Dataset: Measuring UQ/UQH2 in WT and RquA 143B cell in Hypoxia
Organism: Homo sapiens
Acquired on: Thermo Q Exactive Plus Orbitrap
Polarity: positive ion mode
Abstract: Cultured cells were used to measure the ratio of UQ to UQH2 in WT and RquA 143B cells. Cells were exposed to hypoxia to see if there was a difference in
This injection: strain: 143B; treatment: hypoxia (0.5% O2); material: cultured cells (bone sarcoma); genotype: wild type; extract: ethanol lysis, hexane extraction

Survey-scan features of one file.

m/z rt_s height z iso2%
762.219 345 2.4e5 - -
758.222 345 1.7e6 1 62
761.220 345 5.2e5 - -
680.691 350 2.1e5 - -
628.622 353 1.8e5 - -
863.691 353 3.6e5 - -
885.672 354 2.5e5 1 22
881.722 354 2.3e5 - -
864.694 354 2.3e5 1 -
880.719 355 3.5e5 - -
628.624 356 1.9e5 - -
832.240 396 8.3e5 1 70
836.239 397 1.7e5 - -
835.239 397 3.0e5 - -
881.757 422 2.4e5 - -
855.740 427 2.3e5 1 -
906.259 460 4.1e5 1 -
908.258 461 3.3e5 - -
909.259 461 1.8e5 - -
818.593 582 3.1e5 - -
723.511 583 4.1e5 - -
850.671 583 3.7e5 1 -
847.465 583 3.6e5 - -
848.662 583 2.0e5 - -
839.643 583 1.6e5 - -
790.521 583 4.0e6 1 -
820.622 583 2.7e6 1 48
764.515 583 2.5e6 1 -
744.591 583 2.0e6 1 -
836.626 583 1.3e6 1 -
792.579 583 1.3e6 1 -
816.662 583 1.0e6 - -
722.499 583 8.8e5 - -
824.646 583 7.8e5 1 25
800.661 583 7.6e5 - -
862.651 583 6.1e5 1 -
842.673 583 5.8e5 1 -
801.675 583 3.7e5 - -
724.524 583 2.8e5 - -
649.519 583 2.2e5 - -
760.586 583 1.3e7 1 -
788.616 583 1.2e7 1 -
746.594 583 1.0e7 1 -
786.601 583 1.0e7 1 -
774.638 583 8.4e6 1 -
796.598 583 4.6e6 1 -
748.635 583 4.3e6 1 10
720.590 583 3.5e6 1 -
772.623 583 3.4e6 1 -
780.591 583 2.8e6 1 -
706.532 583 2.5e6 - -
814.642 583 2.2e6 - -
740.524 583 2.2e6 1 16
754.574 583 1.9e6 1 20
770.605 583 1.9e6 1 -
778.574 583 1.5e6 1 -
782.578 583 1.5e6 1 -
812.622 583 1.4e6 - -
768.568 583 1.2e6 - -
794.604 583 1.1e6 1 -
798.633 583 9.9e5 - -
776.659 583 9.4e5 - -
752.557 583 8.7e5 1 -
804.602 583 8.3e5 1 56
719.578 583 6.2e5 - -
834.612 583 5.5e5 1 -
817.678 583 3.9e5 - -
730.578 583 3.7e5 1 -
816.070 583 3.4e5 1 -
799.655 583 3.1e5 - -
832.590 583 2.8e5 1 -
807.589 583 2.7e5 - -
802.063 583 2.6e5 - -
800.050 583 2.5e5 1 -
815.062 583 2.2e5 - -
814.063 583 2.1e5 - -
840.669 583 2.1e5 - -
812.063 583 1.9e5 - -
808.594 583 2.0e6 1 74
796.067 583 4.2e5 1 -
728.555 583 2.8e5 - -
775.022 583 2.5e5 - -
805.041 583 2.4e5 - -
821.068 583 2.4e5 - -
807.060 583 2.2e5 - -
802.641 583 2.1e5 - -
798.041 583 1.9e5 - -
799.047 583 1.8e5 - -
841.708 583 1.8e5 - -
655.564 583 1.8e5 1 -
729.573 583 1.7e5 - -
793.030 583 1.6e5 - -
803.065 583 4.0e5 - -
776.036 583 2.7e5 2 -
790.049 583 2.7e5 - -
819.583 583 2.6e5 - -
848.465 583 2.5e5 - -
806.058 583 1.9e5 - -
792.024 583 1.8e5 - -
830.591 583 1.8e5 - -
